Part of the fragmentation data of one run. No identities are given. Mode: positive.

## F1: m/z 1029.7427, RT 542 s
strong (>30%): 158.961 226.956 287.092 305.105 333.094 420.880 969.745 1029.747
medium (5-30%): 139.036 216.922 234.154 243.147 259.916 261.104 315.093 351.101 371.137 419.325 465.222 472.990 608.416 970.740

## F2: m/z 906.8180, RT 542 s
strong (>30%): 226.951 362.929
medium (5-30%): 107.984 129.993 158.961 158.979 163.139 222.094 227.966 256.127 283.174 291.133 294.947 301.207 371.172 423.189 429.093 430.911 508.132 583.880 680.885 889.347

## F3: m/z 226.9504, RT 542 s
strong (>30%): 96.983 143.078 163.961 169.076 181.096 183.096 184.108 194.097 197.105 199.119 209.107 210.121 211.119 212.132 223.125 225.133
medium (5-30%): 106.949 126.066 194.946 198.116 213.146

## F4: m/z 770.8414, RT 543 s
strong (>30%): 158.965 226.952
medium (5-30%): 97.859 122.091 133.079 160.917 174.945 184.862 188.115 205.013 213.123 220.003 301.214 303.231 328.287 362.920 408.799 430.921 430.968 518.853 559.656 659.933

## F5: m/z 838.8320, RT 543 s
strong (>30%): 226.952 362.928
medium (5-30%): 158.966 177.140 255.230 265.964 271.013 283.271 328.215 337.862 353.900 354.885 391.289 420.904 430.913 437.063 446.807 549.252 610.168 651.387 721.981 806.868

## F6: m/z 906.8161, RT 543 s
strong (>30%): 158.965 226.952 362.929 430.910
medium (5-30%): 116.861 129.986 149.051 172.987 257.129 273.186 283.257 295.973 297.289 327.311 352.897 370.137 418.099 431.182 432.924 457.276 498.906 525.913

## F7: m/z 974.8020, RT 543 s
strong (>30%): 158.966 226.951 362.923 430.914
medium (5-30%): 129.989 132.987 178.786 197.976 227.949 228.957 248.901 294.941 310.911 336.171 362.170 403.877 447.923 499.279 501.215 566.895 604.341 634.894

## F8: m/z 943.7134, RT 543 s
strong (>30%): 128.915 129.991 158.967 226.957 243.939 265.972 279.149 352.841 362.929 367.065 368.313 396.166 402.937 430.937 466.994 589.358 600.028 719.473 831.576 831.626 832.603 940.111

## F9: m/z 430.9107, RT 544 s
strong (>30%): 158.966 159.972 226.949 311.294 312.292 429.320
medium (5-30%): 184.886 226.922 227.258 246.223 253.101 269.255 313.291 341.192 366.177 369.303 386.198 395.275 399.269 429.233

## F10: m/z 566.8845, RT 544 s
strong (>30%): 158.963 226.952
medium (5-30%): 133.914 134.022 165.860 193.050 199.165 227.943 228.954 310.315 311.306 312.284 313.330 381.266 435.881 520.272 563.378 563.421 564.377 564.468 564.634 565.140

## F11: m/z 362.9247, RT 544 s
strong (>30%): 98.099 119.085 146.108 158.966 186.076 219.106 226.946 240.269 268.296 286.836 347.096
medium (5-30%): 159.067 274.919 347.133

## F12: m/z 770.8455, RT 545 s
strong (>30%): 158.965 226.952 362.934
medium (5-30%): 102.142 118.987 129.982 147.004 158.924 168.203 172.163 226.773 227.957 242.925 270.812 286.921 294.937 298.883 317.249 362.969 430.911 626.887 733.292

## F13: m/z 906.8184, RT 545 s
strong (>30%): 158.964 226.953 362.928 430.911
medium (5-30%): 135.003 155.155 190.987 216.926 243.190 256.962 265.964 283.258 284.270 296.908 309.134 360.036 371.171 429.094 498.902 556.853 566.876 770.085

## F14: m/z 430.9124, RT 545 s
strong (>30%): 158.964 226.954 311.296 312.296
medium (5-30%): 135.003 156.138 160.973 184.887 187.098 206.015 234.133 252.873 256.147 257.122 292.306 297.206 301.121 310.283 313.302 358.192 361.307 429.311

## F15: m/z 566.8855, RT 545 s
strong (>30%): 158.963 226.953
medium (5-30%): 130.154 136.988 153.126 159.989 161.117 162.935 206.140 208.950 227.954 229.852 266.877 301.207 309.330 309.680 347.114 529.144 563.377 563.906 564.390 565.124

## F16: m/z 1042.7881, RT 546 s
strong (>30%): 226.953 430.914
medium (5-30%): 114.151 158.960 242.922 282.970 352.191 362.934 366.897 368.382 420.908 431.932 457.895 486.926 498.900 505.103 562.980 566.891 570.880 643.824 953.670 1040.804

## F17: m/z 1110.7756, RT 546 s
strong (>30%): 226.951 362.929 430.917 498.904 566.897
medium (5-30%): 158.963 228.954 254.156 337.975 396.130 401.943 431.902 431.939 438.233 462.312 498.594 500.921 537.906 575.417 702.831 876.078 894.864

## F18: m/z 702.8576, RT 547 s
strong (>30%): 158.964 226.952
medium (5-30%): 116.077 119.138 126.063 177.013 198.953 216.925 227.952 252.968 294.931 308.141 362.765 362.922 473.276 499.884 500.249 579.362 589.988 622.247 669.956 671.374

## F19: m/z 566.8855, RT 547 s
strong (>30%): 158.966 226.953
medium (5-30%): 189.050 227.953 282.293 283.291 294.939 313.200 347.912 359.218 366.913 371.161 372.166 383.255 450.991 490.010 545.327 548.324 563.373 564.395 565.140 565.384

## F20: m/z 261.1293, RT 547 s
strong (>30%): 158.072 169.088 172.074 180.991 227.058 244.117 245.116 247.120 249.140
medium (5-30%): 246.964 259.108

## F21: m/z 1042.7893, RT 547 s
strong (>30%): 158.968 226.953 294.941 430.911
medium (5-30%): 128.954 129.986 159.967 227.082 227.951 231.143 311.136 358.781 375.865 498.905 502.892 532.437 566.703 566.885 678.416 703.016 984.769 1039.773

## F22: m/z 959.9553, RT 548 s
strong (>30%): 158.964 226.953
medium (5-30%): 129.984 216.920 281.689 311.143 329.240 352.911 371.164 385.194 392.388 394.243 420.888 473.922 527.388 550.853 674.461 778.498 803.779 943.807 956.531 957.738

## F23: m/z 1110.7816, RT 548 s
strong (>30%): 158.964 226.951 362.922 430.916 498.908 566.898
medium (5-30%): 111.954 130.996 195.130 226.027 252.876 255.937 294.941 296.953 340.351 355.797 365.150 397.086 469.918 634.871 974.733 1083.007

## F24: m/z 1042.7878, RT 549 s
strong (>30%): 226.951 362.928 430.917 498.909
medium (5-30%): 157.057 157.165 158.965 159.967 236.144 236.833 363.235 366.112 379.915 382.184 387.142 431.931 483.331 522.745 567.893 678.929 702.873 1040.337

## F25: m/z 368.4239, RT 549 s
strong (>30%): 368.425
medium (5-30%): 97.067 178.866 263.125 267.072 283.261 309.169 324.329 326.134

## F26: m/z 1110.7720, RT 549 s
strong (>30%): 158.968 226.952 362.925 430.909 498.903
medium (5-30%): 129.988 192.119 226.248 227.951 242.934 282.347 320.206 414.955 442.861 502.887 566.893 634.917 660.797 743.894 766.824 906.834 1047.707

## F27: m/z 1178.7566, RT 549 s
strong (>30%): 123.095 158.964 226.955 230.934 362.935 364.940 428.825 431.806 498.906 566.885 633.177 634.860 1161.131
medium (5-30%): 170.797 424.181 450.770 500.903 567.898 640.808 703.839 935.363 1043.626

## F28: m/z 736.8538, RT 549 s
strong (>30%): 158.975 208.008 226.951 242.929 329.247 408.200 693.307
medium (5-30%): 118.101 122.925 185.043 270.917 298.921 362.939 377.290 434.893 439.154 443.833 462.988 559.839 561.338 733.560 735.159

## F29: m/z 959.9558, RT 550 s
strong (>30%): 158.960 210.157 226.954 242.922 265.964 289.908 310.307 320.854 351.850 371.164 404.328 413.168 430.912 448.917 546.861 603.582 623.841 694.470 887.957 943.041
medium (5-30%): 434.905 678.819

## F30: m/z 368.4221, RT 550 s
strong (>30%): 168.844 181.988 232.096 282.283 285.157 301.210 324.329

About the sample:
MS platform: maXis
Run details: material: natural product library compound MLS001157935; method: Bruker maXis qTOF, positive ESI, C18 reversed phase LC-MS/MS; run type: standard
Project: NIH Natural Products Library
Accession: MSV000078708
